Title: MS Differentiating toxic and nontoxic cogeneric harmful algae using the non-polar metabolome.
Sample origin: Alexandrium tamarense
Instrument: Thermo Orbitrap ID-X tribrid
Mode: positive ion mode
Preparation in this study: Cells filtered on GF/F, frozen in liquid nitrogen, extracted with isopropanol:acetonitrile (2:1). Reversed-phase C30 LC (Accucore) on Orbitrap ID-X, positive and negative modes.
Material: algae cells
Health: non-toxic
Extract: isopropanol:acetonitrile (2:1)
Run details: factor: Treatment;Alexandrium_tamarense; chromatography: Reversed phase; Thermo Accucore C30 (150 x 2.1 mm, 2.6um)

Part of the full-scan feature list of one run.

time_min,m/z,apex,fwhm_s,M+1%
7.64,934.786,4.4e5,4,71
7.64,863.653,3.9e5,3,59
7.65,1026.849,2.3e6,4,76
7.65,1515.231,1.1e6,4,114
7.65,1772.399,9.3e5,3,97
7.65,913.668,7.3e5,4,68
7.65,1020.802,6.0e5,6,-
7.65,965.682,4.3e5,4,76
7.65,1822.415,3.8e5,3,126
7.65,1820.470,3.7e5,3,-
7.65,1742.431,3.6e5,10,-
7.65,1792.448,3.3e5,3,-
7.66,1455.032,1.8e6,4,102
7.66,950.817,1.2e6,4,-
7.66,971.789,1.1e6,4,-
7.66,970.787,8.8e5,4,-
7.66,1458.078,5.5e5,4,122
7.66,949.805,5.2e5,4,-
7.66,1158.870,4.0e5,7,74
7.66,1075.772,3.5e5,3,101
7.66,1141.899,3.4e5,2,-
7.67,1133.857,1.1e6,7,34
7.67,930.755,6.9e5,4,71
7.67,778.692,3.2e5,7,-
7.68,1120.833,2.6e6,3,74
7.68,772.649,1.8e6,4,43
7.68,1365.425,8.0e5,3,90
7.68,878.724,6.0e5,4,72
7.68,1364.424,5.8e5,4,-
7.68,1696.368,5.3e5,3,104
7.68,1484.093,5.0e5,3,137
7.68,1496.093,4.6e5,4,86
7.68,1621.022,4.2e5,4,106
7.68,777.604,4.1e5,3,51
7.68,1540.438,3.6e5,3,97
7.68,1137.810,3.1e5,4,108
7.69,854.724,1.1e6,10,-
7.69,1525.421,8.2e5,3,112
7.69,1692.417,5.7e5,3,67
7.69,413.266,5.7e5,8,31
7.69,1609.022,4.2e5,3,107
7.69,1646.352,4.1e5,2,90
7.69,1583.006,3.9e5,4,140
7.69,907.522,3.6e5,10,-
7.69,890.781,3.6e5,3,55
7.69,1568.489,3.3e5,3,142
7.70,1572.124,3.0e6,4,101
7.70,844.739,1.8e6,2,79
7.70,1473.185,7.7e5,3,123
7.70,872.771,7.0e5,3,45
7.70,1615.382,6.0e5,2,103
7.70,1641.397,5.4e5,7,109
7.70,829.711,4.8e5,6,-
7.70,837.637,4.7e5,3,-
7.70,1620.337,4.6e5,2,88
7.70,908.525,3.6e5,6,-
7.71,1697.053,2.6e6,4,117
7.71,949.726,6.7e5,8,85
7.71,1723.387,6.3e5,8,-
7.71,1672.367,4.2e5,4,153
7.71,1748.396,3.5e5,6,75
7.71,873.694,3.1e6,5,64
7.71,1132.854,1.5e6,7,-
7.71,1743.444,7.1e5,4,133
7.71,1667.413,6.4e5,4,138
7.71,830.724,5.7e5,5,-
7.71,1546.108,5.6e5,3,86
7.71,1433.016,4.8e5,4,92
7.71,1694.430,3.7e5,3,-
7.71,1671.038,3.3e5,2,128
7.72,1769.459,2.7e6,3,107
7.72,896.771,2.6e6,4,59
7.72,1825.434,1.6e6,5,75
7.72,1717.429,1.3e6,4,129
7.72,1775.419,1.3e6,4,52
7.72,960.802,7.8e5,5,-
7.72,573.488,7.1e5,4,-
7.72,1774.414,6.4e5,4,-
7.72,1795.470,5.5e5,3,77
7.72,1793.460,4.6e5,2,-
7.72,1725.397,4.4e5,4,-
7.72,1163.762,4.3e5,4,-
7.72,992.700,3.9e5,6,-
7.72,1851.448,3.8e5,6,-
7.73,1014.848,2.2e6,4,81
7.73,997.794,1.5e6,5,-
7.73,924.801,1.1e6,4,-
7.73,939.684,7.3e5,7,-
7.73,1768.448,6.5e5,3,-
7.73,940.797,5.8e5,3,72
7.74,1028.864,1.7e6,5,56
7.74,1895.506,1.2e6,3,123
7.74,959.782,9.2e5,4,-
7.74,1845.490,9.0e5,4,130
7.74,1947.528,8.5e5,4,-
7.74,902.760,4.8e5,5,-
7.74,745.632,4.5e5,6,-
7.75,1064.864,2.9e6,4,96
7.75,974.817,2.4e6,4,72
7.75,1875.449,2.1e6,4,54
